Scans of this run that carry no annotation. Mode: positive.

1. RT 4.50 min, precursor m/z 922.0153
922.0141 100
706.4779 13
409.2870 9
324.2262 6
298.2106 6
299.0896 6
213.1597 5
621.4311 5
211.1418 5
410.2887 5
707.4955 4
677.9790 4
622.4399 4
586.3092 4
522.3632 4
303.1218 3
128.0335 3
508.3483 3
536.3982 3
184.1532 2
557.2542 2
375.2073 2
102.0646 2
183.1504 2
148.0641 2
300.0829 2
584.3062 2
147.0151 2
427.2025 2
635.0949 2
726.4131 2
789.9925 2
212.1497 2
225.1252 2
919.6022 2
99.0867 2

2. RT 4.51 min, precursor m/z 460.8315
324.2310 100
215.1744 96
211.1447 70
337.1503 53
183.1505 37
185.1680 33
213.1626 23
298.2105 19
118.1243 18
325.2303 16
216.1763 15
324.1971 11
409.2799 10
184.1533 10
377.1666 9
212.1430 9
227.1716 9
308.1967 9
173.0981 8
219.1734 8
175.1409 7
214.1722 7
301.0718 7
178.0595 7
343.1515 7
243.1159 7
275.1359 7
120.0610 7
156.9898 7
255.0320 7
267.1029 7
133.1068 6
135.1278 6
128.1125 6
138.0607 6
324.1595 6

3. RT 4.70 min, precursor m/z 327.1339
120.0856 100
281.1263 23
134.0642 23
220.1173 17
242.1047 17
243.0995 15
252.0958 14
263.1401 10
123.0511 10
121.0858 9
245.1085 9
103.0627 9
235.1482 9
282.1457 8
105.0768 8
244.1055 8
135.0567 7
115.0419 7
202.1170 6
248.1179 6
223.1157 6
143.0949 6
214.0461 6
211.1184 5
253.0443 5
253.0729 5
208.1223 5
217.1619 5
95.0885 5
219.9850 5
151.0259 5
166.0941 5
275.2057 5
146.0634 5
179.1276 5
197.0767 5

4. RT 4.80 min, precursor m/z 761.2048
178.0649 100
231.0155 67
251.0672 43
668.2531 17
531.1899 13
179.0651 12
205.0647 11
217.1238 11
262.1004 10
248.0546 9
263.1030 7
232.0182 7
177.0685 6
233.0106 6
229.0004 6
194.0853 6
163.0423 6
503.2025 5
252.0716 5
184.0760 5
341.1075 5
669.2645 5
195.0931 5
222.0811 5
221.0719 4
233.0416 4
181.0360 4
220.0597 4
264.1075 4
532.2013 4
132.0478 4
141.0322 4
415.1166 4
176.0377 3
313.0632 3
370.1141 3

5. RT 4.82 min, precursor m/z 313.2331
313.2349 100
227.1469 10
269.1495 8
217.1003 7
207.0737 6
172.0912 6
213.0909 6
199.0725 6
163.1151 5
131.0891 5
189.1029 5
95.0933 5
125.0744 4
230.1526 4
240.1261 4
190.0897 4
146.0658 4
134.1005 4
143.0923 4
245.1112 4
218.1006 4
147.1200 4
124.0919 3
209.1416 3
201.1003 3
148.0773 3
98.9807 3
135.0427 3
247.2263 3
176.0721 3
278.2441 3
155.0285 3
159.0432 3
162.0157 3
209.0688 3
227.0341 3

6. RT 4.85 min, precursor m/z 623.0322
540.0045 100
623.0312 91
477.9879 40
558.0157 33
393.9692 25
475.9932 23
455.9865 20
413.9761 17
415.9710 14
541.0073 13
331.9519 12
351.9592 9
289.9431 8
457.9825 7
291.9382 5
353.9562 5
333.9499 4
290.9280 4
373.9644 4
287.9469 4
329.9587 4
478.9860 4
559.0172 4
125.9958 4
391.9731 4
269.9366 4
352.9460 3
311.9452 3

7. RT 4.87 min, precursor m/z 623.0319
540.0047 100
623.0315 89
477.9893 39
558.0161 33
393.9692 24
475.9920 22
455.9867 20
413.9758 15
415.9723 14
331.9529 12
541.0082 12
351.9598 9
457.9822 7
289.9439 6
287.9475 6
373.9621 5
353.9560 4
333.9494 4
290.9286 4
478.9843 4
269.9362 4
329.9578 4
395.9644 4
291.9388 3

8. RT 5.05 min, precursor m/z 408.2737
273.2203 100
362.2667 60
301.2161 51
149.1339 49
191.1449 42
175.1491 40
186.1149 40
255.2111 34
121.1056 34
147.1200 32
161.1354 30
173.1350 30
135.1210 28
177.1305 25
280.1924 25
228.1607 19
109.1077 19
119.0876 19
107.0917 19
163.1508 18
214.1437 17
159.1198 17
283.2037 17
95.0921 15
123.1191 15
274.2242 15
145.1045 14
213.1648 14
245.2260 13
105.0746 12
133.1041 12
165.1308 12
199.1548 11
217.1620 11
163.1149 11
256.2128 11

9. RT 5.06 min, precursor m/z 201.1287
145.0653 100
158.0749 85
173.0974 76
144.0600 68
155.0632 24
201.1269 23
117.0739 23
131.0531 21
159.0809 20
105.0752 18
155.0901 18
174.0996 14
107.0527 12
145.1059 10
115.0603 10
127.0571 10
157.0678 9
141.0734 8
130.0847 8
128.0674 7
143.0912 7
132.0555 7
132.9768 6
146.0759 6
183.0955 6
103.0570 5
144.0993 5
135.0856 5
109.1024 5
156.0635 5
174.0667 5
118.0768 5
129.0718 5
109.0464 4
133.9584 4
107.0919 4

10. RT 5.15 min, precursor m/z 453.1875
453.1902 100
140.0721 12
367.1766 11
133.1069 9
166.0912 8
188.1633 8
135.0813 7
151.1109 7
169.0920 7
303.1342 7
289.1746 7
437.3040 7
143.0832 7
251.0525 7
95.0887 6
163.1169 6
221.0825 6
221.0328 6
271.1189 6
344.2458 6
360.2543 6
185.0940 6
413.3012 6
171.1237 6
211.1547 6
331.2108 6
251.1635 6
296.1662 6
395.0852 6
206.1290 6
339.1862 6
164.0837 5
233.0664 5
349.1705 5
120.0886 5
183.0719 5

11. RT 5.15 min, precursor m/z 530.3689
236.1504 100
442.2767 17
496.3568 13
237.1510 8
290.1569 7
144.1055 4
497.3633 4
424.2735 3
512.3533 3
238.1543 3
346.2186 3
478.3512 2
162.1158 2
304.1716 2
443.2807 2
494.3467 2

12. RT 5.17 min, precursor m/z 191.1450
107.0543 100
121.0696 34
135.0828 13
103.0600 7
149.0987 6
108.0573 6
122.0734 3

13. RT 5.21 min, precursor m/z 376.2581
376.2581 100
302.1858 36
292.2016 33
209.1297 24
293.1876 19
275.1753 13
218.1298 10
303.1895 6
208.1457 6
358.2480 4
294.1909 4
219.1156 3
210.1314 3
210.1150 2
126.0585 2
125.0745 2
276.1792 2
274.1913 2
343.2256 1

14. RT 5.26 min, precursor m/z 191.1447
107.0543 100
121.0683 61
146.0759 12
103.0580 11
133.0664 10
132.0595 7
149.0980 7
135.0839 7
108.0577 6
161.0989 6
105.0746 5
135.0487 5
115.0560 5
147.0861 4
159.0829 4
152.0130 4
131.0491 4
128.0657 3
133.1062 3
165.0928 3
106.0811 3
132.0407 3
150.9854 3

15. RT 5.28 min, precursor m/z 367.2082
207.1005 100
208.1021 16
333.2072 12
221.1123 8
233.1232 8
224.1291 8
279.1172 7
206.1258 5
170.1218 5
159.1194 5
195.1006 4
246.1254 4
196.1305 4
202.1107 3
205.1295 3
137.0590 3
187.0654 3
280.1176 3
349.0208 3
240.0602 3
191.1020 3
210.1491 3
221.1814 3
102.0959 3
257.1596 3
117.0324 2
286.1087 2
165.1317 2
267.1258 2
136.0871 2
259.1510 2
189.1650 2
242.1398 2
245.1240 2
257.0666 2
316.1905 2

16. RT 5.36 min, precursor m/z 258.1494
149.0631 100
121.0333 84
150.0668 23
147.0829 20
133.0700 18
175.1178 12
161.0991 9
216.1012 9
148.0854 8
189.0843 7
136.0581 6
176.1172 6
96.0611 6
145.1064 5
105.0753 5
174.0867 5
107.0560 4
168.1410 4
250.1381 4
103.0730 4
198.1330 4
121.0672 4
202.1051 3
117.0749 3
120.9794 3
122.0372 3
145.0608 3
190.0773 3
208.9635 3
219.1788 3
218.1224 3
217.1358 3

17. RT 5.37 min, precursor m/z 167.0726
121.0331 100
123.0480 51
95.0549 43
111.0479 16
151.0779 13
122.0375 11
149.0632 10
96.0581 4
124.0526 4
152.0839 3
139.0419 2
150.0693 2
105.0741 2

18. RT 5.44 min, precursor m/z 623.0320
540.0052 100
623.0315 93
477.9880 40
558.0158 32
475.9926 24
393.9687 24
455.9870 22
413.9747 16
415.9710 14
331.9525 13
541.0099 12
351.9600 10
289.9427 8
457.9830 7
287.9477 5
353.9564 5
290.9271 5
478.9839 4
559.0167 4
373.9631 4
333.9487 4
269.9366 4
395.9673 4

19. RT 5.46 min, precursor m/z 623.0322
540.0052 100
623.0317 99
477.9877 39
558.0153 33
475.9921 23
393.9692 21
455.9862 19
413.9762 15
415.9709 14
541.0091 12
331.9533 10
351.9594 8
289.9413 6
457.9821 6
353.9538 5
478.9859 5
291.9391 4
333.9491 4
269.9378 4
349.9629 4
395.9669 4
559.0209 4
290.9254 4
245.9357 4
287.9492 4
311.9469 4
329.9578 4

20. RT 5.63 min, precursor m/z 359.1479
149.0631 100
217.0980 65
218.1054 46
105.0383 36
245.0926 25
188.0733 20
153.0391 17
246.1033 12
176.0756 12
187.0552 11
150.0651 11
107.0524 9
159.0631 8
160.0764 7
147.0480 6
293.0925 6
189.1084 5
125.0788 5
148.0773 4
234.0561 3
112.0659 3
201.1061 3
193.0327 3
202.1123 3
118.0452 3
201.0769 3
286.1685 3
150.0408 3
245.0651 2
137.0042 2
219.1039 2
145.0652 2
121.1082 2
200.0975 2
177.0368 2

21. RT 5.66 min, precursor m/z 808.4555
256.1287 100
355.1956 46
440.2481 39
356.1932 19
257.1220 16
271.1255 12
384.2124 11
369.2193 10
370.1916 9
228.1349 8
327.1981 8
357.1856 7
441.2458 7
266.1464 5
284.1497 5
229.1211 5
184.1613 5
236.1456 5
107.0919 5
371.1914 5
328.2080 5
246.0396 5
375.2355 5
385.2094 5
184.0719 4
551.2765 4
120.0887 4
221.1037 4
376.2004 4
110.0737 4
341.2156 4
602.3343 4
95.0575 4
806.5692 4
171.0812 4
256.0929 4

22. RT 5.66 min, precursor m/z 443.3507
399.3221 100
191.1074 89
175.1160 70
285.1839 57
147.1195 56
287.2011 55
443.3469 53
381.3126 51
145.1041 42
133.1055 41
425.3476 40
199.1487 37
107.0930 37
135.1198 37
251.1814 37
269.1932 36
123.1223 34
173.0999 34
149.1360 33
201.1296 31
109.1044 31
161.1339 31
187.1126 31
159.1218 30
239.1805 30
267.1757 27
95.0901 27
400.3279 26
157.1048 26
146.1093 25
259.1703 25
131.0879 25
185.1317 24
163.1150 24
227.1441 23
119.0910 22

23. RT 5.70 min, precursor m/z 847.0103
626.4263 100
412.2191 78
327.1629 66
381.2485 62
296.1967 54
625.3312 52
627.4221 43
540.2864 28
781.4210 24
413.2211 22
256.1306 20
509.3038 19
626.3307 18
442.2713 17
666.4130 17
696.3684 17
328.1688 17
612.4064 15
426.2334 13
782.4377 12
628.4285 12
795.4738 11
246.1782 10
370.2122 10
627.3384 9
371.2202 9
667.4049 9
608.4242 9
794.4775 9
697.3644 9
228.1378 8
541.2861 8
443.2781 8
211.1479 8
609.3887 8
581.3752 8

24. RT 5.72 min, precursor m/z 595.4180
197.1287 100
310.2141 70
324.2295 31
169.1335 29
211.1454 28
395.2619 26
311.2132 25
201.1584 20
593.3367 11
198.1329 10
396.2672 10
202.1640 6
309.2256 6
270.1466 6
369.2119 5
340.2556 5
183.1502 5
410.2849 5
383.2406 5
184.1420 5
593.8253 4
353.1594 4
409.2834 4
337.1501 4
212.1526 4
367.2632 4
142.0864 4
199.1439 4
450.2462 4
187.1446 3
355.2056 3
473.1964 3
175.1116 3
595.4155 3
381.2571 3
458.7582 3

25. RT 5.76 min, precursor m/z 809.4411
356.1819 100
257.1135 94
441.2338 57
357.1837 23
369.2104 19
284.1599 18
328.1855 15
442.2355 10
258.1160 9
370.1998 9
128.0751 8
266.1490 7
455.2500 6
256.1272 4
329.1903 4
358.1828 4
355.2006 4
314.1650 3
440.2502 3
229.1193 3
102.0602 3
342.2024 2
259.1168 2
341.2184 2
456.2538 2
167.0867 2

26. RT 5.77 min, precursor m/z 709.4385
257.1134 100
369.2114 63
356.1808 61
370.1971 54
441.2325 45
455.2485 40
201.1613 29
284.1606 27
395.2641 27
409.2791 27
310.2115 17
324.2263 17
258.1167 14
342.2016 11
357.1819 10
371.1985 10
456.2512 9
442.2373 9
328.1859 7
211.1442 7
692.4317 7
410.2833 6
396.2672 6
197.1305 6
184.0738 6
678.4181 6
266.1490 6
271.1300 5
128.0737 5
341.2176 4
183.1502 4
285.1641 4
202.1651 4
311.2152 4
466.2637 3
102.0588 3

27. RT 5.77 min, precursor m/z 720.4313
257.1134 100
370.1974 80
356.1831 59
455.2481 50
441.2339 43
369.2136 40
201.1617 40
617.3975 36
631.4189 24
184.0756 23
469.2699 21
271.1340 19
384.2134 19
284.1615 16
456.2531 16
357.1822 15
270.1443 15
632.4202 14
258.1193 13
342.2003 12
371.1971 11
202.1641 11
409.2783 11
328.1858 11
618.3979 11
442.2338 10
215.1771 9
324.2244 8
256.1328 7
395.2661 7
355.1930 7
128.0757 7
425.2761 6
410.2818 6
440.2503 6
321.1660 6

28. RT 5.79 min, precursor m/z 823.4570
369.2130 100
370.1977 62
256.1295 61
257.1132 61
454.2627 52
455.2502 31
284.1616 23
270.1432 17
341.2119 11
271.1283 9
371.1976 9
342.1994 9
437.1839 9
258.1124 9
343.2066 6
356.1789 6
456.2416 6
456.2697 6
327.2032 6
266.1497 5
258.1344 5
142.0895 4
128.0730 4
242.1521 4
372.2022 3
353.1808 3
369.1483 3
313.1788 3
185.0981 3
384.2057 3
101.0753 3
263.1306 3
169.0985 2
370.1230 2
351.2149 2
310.1775 2

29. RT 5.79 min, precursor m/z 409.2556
281.1352 100
321.1665 75
169.0502 63
280.1626 40
183.0697 29
225.1100 25
156.0448 16
269.1408 14
409.2616 13
113.0262 11
335.1819 10
145.1011 9
143.0939 9
282.1324 9
211.0902 9
209.1297 8
368.2771 8
285.1834 8
161.1353 8
97.1047 7
183.1202 7
217.1251 7
134.9659 6
193.1041 6
217.1952 6
166.9802 6
221.1608 6
247.1194 6
407.2769 6
226.1126 6
322.1737 6
259.2013 6
197.0923 6
263.0335 6
168.9557 5
169.0942 5

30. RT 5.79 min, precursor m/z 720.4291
256.1297 100
369.2128 97
370.2083 71
409.2758 49
355.1976 47
257.1151 44
356.1865 38
284.1612 36
184.0735 36
455.2542 35
271.1293 34
324.2275 33
454.2685 31
384.2106 30
441.2441 28
325.2307 24
201.1633 24
469.2626 23
215.1787 22
440.2519 21
410.2788 20
332.3166 16
456.2506 14
617.4002 14
281.1364 14
371.1981 13
285.1639 13
211.1451 11
183.1519 11
258.1243 11
341.2179 11
395.2735 11
631.4166 10
692.4442 10
371.2259 10
227.1399 10

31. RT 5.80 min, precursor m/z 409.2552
281.1359 100
282.1397 20
321.1638 16
169.0492 15
211.0907 6
145.1107 5
269.1426 4
184.0745 4
369.2747 4
225.1137 4
237.1004 4
239.1293 4
247.0821 3
276.2321 3
407.2095 3
277.1813 3
226.1226 3
136.0181 2
243.0524 2
280.1689 2
95.0921 2
159.0684 2
177.1313 2
381.2282 2
323.1776 2
241.1957 2
105.0762 2
267.2146 2
281.1011 2
123.0850 2
368.2829 2
183.1637 2
163.1452 2
231.1273 2
389.1759 2
108.0795 2

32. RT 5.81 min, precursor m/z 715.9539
369.2126 100
256.1296 77
454.2649 43
409.2808 41
324.2277 26
284.1598 19
355.1951 19
370.2141 19
201.1617 16
440.2483 16
271.1292 14
384.2125 13
455.2663 12
257.1307 11
469.2649 11
692.4327 10
410.2852 9
211.1457 9
341.2175 8
215.1763 8
356.2018 6
325.2301 5
266.1507 5
693.4404 5
327.2012 5
187.1456 4
185.0940 4
128.0745 4
441.2488 4
270.1454 4
395.2632 4
579.3559 4
285.1656 3
101.0773 3
466.2652 3
184.0746 3

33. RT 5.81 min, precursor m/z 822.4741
256.1301 100
369.2122 89
454.2664 47
370.2061 35
257.1176 23
455.2642 14
271.1297 12
128.0726 11
284.1613 11
341.2145 7
456.2586 6
371.2029 5
327.1989 5
270.1527 4
142.0891 3
384.2024 3
309.1922 3
356.1908 3
197.0863 3
228.1326 3
441.2340 3
184.0708 3
437.1813 2
258.1160 2
242.1449 2
266.1528 2

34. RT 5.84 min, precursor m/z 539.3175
256.1299 100
483.2472 30
355.1982 24
104.1130 13
257.1317 13
101.0766 12
128.0751 10
327.2016 9
146.9862 7
228.1345 6
356.1962 5
129.0770 5
200.1408 4
454.2595 4
536.6056 4
229.1356 3
337.2701 3
145.1008 3
199.1436 3
242.1114 2

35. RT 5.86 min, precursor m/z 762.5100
762.5103 100
184.0759 17
185.0755 2
164.0119 1
465.1936 1
298.1971 1
617.4045 1
353.2094 1
579.3793 1
745.5071 1
394.2590 1
455.2461 1
631.4144 1
441.2102 1
314.2701 1
101.0779 1
317.2324 1
447.2854 1
504.3022 1
437.2557 1
315.2021 1
498.2825 1
361.2022 1
459.2764 1
135.0857 1
156.1386 1
230.1432 1
320.1841 1
349.1764 1
229.1538 1
390.2632 1
173.0467 1
270.1530 1
329.1838 1
271.1307 1
468.3257 1

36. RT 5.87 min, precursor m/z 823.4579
271.1293 100
370.1977 100
455.2492 59
257.1136 23
371.2007 22
369.2132 19
284.1597 16
456.2547 16
272.1335 13
342.2027 12
142.0905 10
102.0615 6
356.1816 5
266.1531 5
372.2036 4
384.2170 3
167.0860 3
314.1718 3
229.1173 3
285.1637 3
270.1499 3
328.1906 3
185.0934 2
273.1337 2
343.2066 2
258.1178 2
201.1238 2
114.0946 2

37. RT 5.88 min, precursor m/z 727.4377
370.1968 100
455.2489 92
271.1292 91
631.4160 56
201.1605 52
257.1135 37
384.2129 36
469.2637 32
456.2517 24
632.4177 23
371.1994 22
617.4006 21
369.2136 20
272.1322 13
342.2031 12
618.4061 9
142.0903 9
409.2787 7
441.2310 7
202.1645 7
385.2116 7
356.1817 6
215.1764 6
470.2688 6
324.2254 6
284.1607 6
633.4183 6
457.2550 5
102.0604 5
410.2814 4
258.1173 4
270.1448 4
395.2666 4
328.1832 4
128.0762 3
372.2038 3

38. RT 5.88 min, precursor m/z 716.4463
370.1973 100
271.1291 82
369.2118 82
455.2491 73
409.2804 54
257.1138 50
201.1608 37
324.2282 34
384.2119 31
284.1603 28
395.2631 27
469.2652 26
371.2003 21
456.2527 19
410.2817 15
310.2133 15
342.2016 14
692.4360 12
272.1320 12
211.1455 11
356.1827 10
142.0898 9
441.2336 8
470.2675 8
678.4183 7
385.2144 7
258.1177 7
266.1501 6
183.1516 6
356.2145 5
396.2658 5
215.1774 5
325.2285 5
609.4335 5
693.4352 5
197.1306 5

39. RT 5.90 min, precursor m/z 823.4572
370.1968 100
257.1137 80
455.2500 59
369.2129 56
270.1456 40
271.1307 22
371.1997 19
454.2646 18
284.1615 15
342.2031 14
456.2531 14
258.1165 9
142.0907 6
128.0749 5
341.2161 4
266.1481 4
384.2126 4
185.0939 4
272.1337 3
372.2029 3
313.1891 3
285.1639 3
343.2053 3
228.1348 3
457.2581 3
469.2716 2
102.0595 2
243.1337 2

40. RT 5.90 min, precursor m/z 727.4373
370.1974 100
257.1139 90
455.2503 90
631.4149 56
356.1810 39
201.1609 37
369.2132 31
441.2333 31
645.4316 24
456.2551 22
632.4201 20
371.1998 19
215.1761 17
342.2021 15
409.2792 14
271.1303 13
258.1178 13
270.1448 13
469.2658 11
384.2131 10
284.1613 10
646.4360 9
617.4004 8
442.2388 7
324.2289 7
357.1849 7
328.1852 6
410.2834 5
128.0754 5
633.4197 5
454.2650 4
102.0608 4
383.2297 4
202.1667 4
457.2577 4
142.0907 4

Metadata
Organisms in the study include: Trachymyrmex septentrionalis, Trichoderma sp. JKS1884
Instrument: maXis
Study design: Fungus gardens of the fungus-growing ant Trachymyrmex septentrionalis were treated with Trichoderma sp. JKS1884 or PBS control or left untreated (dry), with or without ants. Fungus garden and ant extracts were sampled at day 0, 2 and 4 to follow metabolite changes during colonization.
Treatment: Trichoderma sp. JKS1884
Extract: dichloromethane:methanol 2:1
Material: fungus garden
Time: day 4
Title: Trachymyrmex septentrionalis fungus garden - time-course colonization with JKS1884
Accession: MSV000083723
